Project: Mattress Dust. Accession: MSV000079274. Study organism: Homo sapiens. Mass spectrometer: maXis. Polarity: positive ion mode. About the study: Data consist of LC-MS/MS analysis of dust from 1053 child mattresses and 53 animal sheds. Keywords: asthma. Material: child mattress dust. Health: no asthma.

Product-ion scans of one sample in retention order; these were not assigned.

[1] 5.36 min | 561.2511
strong (>30%): 561.251
medium (5-30%): 560.395

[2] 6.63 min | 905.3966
strong (>30%): 905.399

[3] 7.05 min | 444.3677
strong (>30%): 307.262 444.367
medium (5-30%): 95.086 99.044 109.101 133.101 147.117 245.226 263.235 308.265 325.272 326.278
weak (<5%): 93.071 97.102 107.085 119.084 121.101 123.118 135.116 137.131 149.132 151.109 151.146 161.131 163.146 165.163 175.147 246.228 264.239 309.267 323.258

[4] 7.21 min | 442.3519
strong (>30%): 323.257 442.352
medium (5-30%): 99.044 109.102 119.087 123.116 135.117 141.127 155.107 169.158 183.136 261.221 307.263 324.259 325.268
weak (<5%): 211.170 308.262

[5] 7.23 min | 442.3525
strong (>30%): 323.258
medium (5-30%): 99.045 141.126 169.158 185.155 251.239 261.223 307.262 324.261 325.271 442.351
weak (<5%): 135.115 149.132 183.135

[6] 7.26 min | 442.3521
strong (>30%): 323.258
medium (5-30%): 153.126 324.261 325.270 442.353
weak (<5%): 95.085 99.042 107.085 109.104 135.119 139.114 169.159 197.154 225.145 251.235 261.222 279.229 307.262

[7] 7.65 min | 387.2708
strong (>30%): 387.272
medium (5-30%): 132.104 136.922 267.230 281.244

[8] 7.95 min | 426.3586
strong (>30%): 307.263
medium (5-30%): 95.086 109.101 308.266 426.357
weak (<5%): 123.117 309.269

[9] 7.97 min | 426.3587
strong (>30%): 307.263
medium (5-30%): 95.086 308.266 426.357
weak (<5%): 109.101 123.117 309.267

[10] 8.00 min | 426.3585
strong (>30%): 307.263
medium (5-30%): 95.087 109.101 308.266 426.359
weak (<5%): 123.116 309.270

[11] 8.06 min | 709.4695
strong (>30%): 709.469
weak (<5%): 707.371

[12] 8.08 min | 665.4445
strong (>30%): 665.442
medium (5-30%): 357.144
